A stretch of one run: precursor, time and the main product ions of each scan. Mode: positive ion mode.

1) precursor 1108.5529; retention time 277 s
strong (>30%): 1108.5522
medium (5-30%): 127.0356 255.2092 256.2144 273.2140 1030.5355 1048.5281 1049.5293 1090.5541
weak (<5%): 145.0486 163.0605 178.1209 223.0621 412.3269 472.3390 1001.4998 1031.5106 1050.5314 1091.5187

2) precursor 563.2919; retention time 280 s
strong (>30%): 145.0489 163.0598 255.2110 259.0809 295.1007 325.1123 430.3302 490.3514
medium (5-30%): 115.0389 133.0478 165.0874 241.0725 296.1007 412.3232 431.3352 435.2724 457.2047 491.3529 535.7571 536.2673 536.7651 545.3442

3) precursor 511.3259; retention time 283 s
strong (>30%): 133.0847 494.3015 502.8116 503.3181 511.3262
medium (5-30%): 102.0674 124.0772 134.0895 177.1100 221.1367 243.1533 265.1605 283.1840 309.1883 317.7051 353.2095 371.2248 494.8058 495.3055 503.8186 504.3154 505.2983

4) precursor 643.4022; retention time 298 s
strong (>30%): 333.0619
medium (5-30%): 102.0707 133.0832 155.0966 334.0648 335.0611 634.8813 635.3688 635.8984 643.4033

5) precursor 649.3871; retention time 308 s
strong (>30%): 145.0489 649.3888
medium (5-30%): 124.0802 133.0862 146.0519 155.0976 168.1034 177.1099 221.1322 233.1007 590.8717 631.8678 632.3808 640.8774 641.8701

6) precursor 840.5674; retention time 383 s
strong (>30%): 431.2775
medium (5-30%): 355.2622 356.2668 432.2807 840.5664
weak (<5%): 357.2679 374.2775 449.2899

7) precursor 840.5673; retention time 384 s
strong (>30%): 431.2777
medium (5-30%): 355.2631 357.2691 432.2803 840.5654
weak (<5%): 356.2661 433.2831 449.2829

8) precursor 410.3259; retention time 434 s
strong (>30%): 357.2785 358.2805
medium (5-30%): 135.1156 147.1155 149.1308 161.1329 177.1270 187.1519 189.1616 201.1644 247.1680 339.2679 375.2864
weak (<5%): 121.0997 133.0993 159.1169 195.1371 207.1364 275.1990 289.2115 359.2793

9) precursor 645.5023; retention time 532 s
strong (>30%): 345.2361 346.2679
medium (5-30%): 324.2893 347.2714
weak (<5%): 348.2831

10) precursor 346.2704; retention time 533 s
strong (>30%): 345.2362 346.2693

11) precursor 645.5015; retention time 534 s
strong (>30%): 345.2360
medium (5-30%): 346.2476 346.2650 347.2379
weak (<5%): 347.2747

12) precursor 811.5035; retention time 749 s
strong (>30%): 177.1011 811.5042
medium (5-30%): 124.0729 130.0540 133.0781 146.0549 146.0866 149.0881 155.0896 199.1161 200.9407 221.1274 243.1391 249.0974 265.1465 293.1256 472.8734 513.3688 514.3712 540.8661 557.3925 558.3969

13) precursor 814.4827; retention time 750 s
strong (>30%): 133.0789 811.5021 812.0059 812.5048
medium (5-30%): 145.0403 149.0877 155.0901 166.0802 177.1024 200.9398 221.1273 233.0895 247.0820 249.0967 265.1503 279.1052 293.1212 513.3635 514.3655 557.3865 558.3964 814.4811

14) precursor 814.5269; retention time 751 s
strong (>30%): 133.0853 149.0961 811.5449 812.0482 812.5524
medium (5-30%): 102.0678 113.0589 124.0788 155.0973 175.0943 177.1113 199.1245 221.1388 249.1130 293.1388 513.3915 514.3979 557.4153 558.4241 803.5298 804.0269 814.5266

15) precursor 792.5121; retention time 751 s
strong (>30%): 133.0844 789.5312 790.0309 790.5381
medium (5-30%): 124.0794 149.0964 155.0975 163.1141 177.1105 189.1288 221.1356 247.0962 249.1099 293.1362 294.1423 513.3879 514.4030 557.4228 558.4213 781.0102 781.5312 792.5098

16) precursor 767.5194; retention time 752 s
strong (>30%): 177.1122 767.5172
medium (5-30%): 102.0685 113.0613 133.0852 146.0957 149.0941 155.0995 163.1113 165.0911 175.0959 199.1207 221.1373 249.1116 293.1366 513.3906 557.4152 760.0191
weak (<5%): 144.0744 178.1132 309.1857 758.9913

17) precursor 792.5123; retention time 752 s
strong (>30%): 789.5323 790.0348 790.5353
medium (5-30%): 133.0842 146.0933 149.0951 155.0964 177.1091 221.1374 249.1115 293.1371 513.3903 514.3988 557.4197 558.4202 781.0125 781.5140 792.5134
weak (<5%): 124.0782 145.0492 219.1227 265.1664

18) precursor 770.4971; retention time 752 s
strong (>30%): 767.5189 768.0202 768.5225
medium (5-30%): 133.0846 149.0954 175.0984 177.1110 221.1393 247.0923 249.1075 293.1354 294.1355 513.3944 514.3960 543.8092 557.4171 558.4153 759.0090 759.5009 760.0090 760.5057 770.4949

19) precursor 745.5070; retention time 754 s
strong (>30%): 133.0847 149.0961 745.5064
medium (5-30%): 99.0431 145.0471 155.0940 175.0940 177.1109 200.9510 249.1095 277.1330 293.1351 294.1339 513.3945 522.2966 530.3575 540.8901 557.4219 558.4227 736.9972 737.4889 737.9911

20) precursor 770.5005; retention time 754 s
strong (>30%): 767.5208 768.0236 768.5226
medium (5-30%): 133.0849 149.0959 155.0984 163.1116 166.0905 177.1110 199.1250 249.1122 293.1365 513.3899 557.4216 558.4175 759.5115 770.4948
weak (<5%): 124.0794 221.1339 226.9546 514.3951 758.9998

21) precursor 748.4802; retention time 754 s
strong (>30%): 745.5071 746.0103 746.5125
medium (5-30%): 102.0666 124.0814 133.0863 144.0752 146.0974 149.0950 150.0998 155.0991 177.1123 221.1403 247.0916 249.1104 293.1356 513.3906 514.4041 557.4199 737.5009 737.9882 748.4905

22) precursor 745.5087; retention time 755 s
strong (>30%): 745.5100
medium (5-30%): 99.0448 133.0853 149.0952 155.0971 177.1118 200.9539 247.0957 249.1115 293.1388 513.3951 557.4178 736.9956 737.4910 737.9871
weak (<5%): 131.0688 144.0746 146.0925 150.0981 175.0966 221.1374 522.3088

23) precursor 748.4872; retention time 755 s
strong (>30%): 745.5062 746.0100 746.5078
medium (5-30%): 133.0849 149.0954 155.0989 177.1111 221.1385 249.1112 293.1393 294.1454 513.3942 514.3979 557.4191 558.4218 736.9969 737.5042 737.9926 748.4832
weak (<5%): 113.0615 168.1070 199.1246

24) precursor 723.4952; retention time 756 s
strong (>30%): 133.0851 723.4949
medium (5-30%): 144.0776 149.0954 155.0981 163.1130 177.1115 221.1379 247.0968 249.1122 293.1403 294.1378 513.3934 557.4148 685.4367 714.9785 715.4796 715.9791
weak (<5%): 124.0795 175.0962 199.1230 514.3971

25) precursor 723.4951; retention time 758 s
strong (>30%): 723.4955
medium (5-30%): 102.0683 133.0851 149.0955 155.0998 177.1110 199.1245 221.1355 247.0955 249.1126 293.1379 513.3914 557.4184 685.4290 714.9805 715.4841
weak (<5%): 144.0741 146.0922 150.0974 233.0993 279.1262 514.3957

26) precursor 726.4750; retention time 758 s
strong (>30%): 723.4941 723.9962 724.4977
medium (5-30%): 133.0854 146.0916 149.0956 150.0975 155.0993 163.1113 177.1113 221.1358 247.0963 249.1119 293.1371 499.7856 513.3925 557.4171 558.4320 685.4338 715.4840 715.9865 726.4692

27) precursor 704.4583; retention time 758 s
strong (>30%): 701.4794 701.9833 702.4822
medium (5-30%): 124.0808 133.0854 145.0490 149.0956 155.0987 175.0994 177.1120 221.1365 247.0957 249.1109 293.1386 294.1417 513.3888 514.3868 557.4209 692.9704 693.4707 693.9670 704.4586

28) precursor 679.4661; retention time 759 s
strong (>30%): 149.0947 177.1121 249.1097 495.2608 551.3291 607.3915 663.4518 664.4529 679.4665
medium (5-30%): 133.0842 145.0470 163.1090 200.9505 293.1372 496.2668 513.3884 552.3196 557.4150 608.3843 670.9507 671.4614 671.9543

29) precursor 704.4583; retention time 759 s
strong (>30%): 701.4794 701.9836 702.4808
medium (5-30%): 133.0847 149.0956 177.1122 249.1103 293.1354 477.7766 478.2769 513.3915 514.3936 557.4156 558.4199 692.9667 693.4668 693.9736 704.4582
weak (<5%): 131.0677 165.0899 175.0922 221.1399

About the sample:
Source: Homo sapiens
MS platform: maXis
Study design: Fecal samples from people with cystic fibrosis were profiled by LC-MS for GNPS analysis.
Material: feces
Clinical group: cystic fibrosis
Data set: CF Fecal study
MassIVE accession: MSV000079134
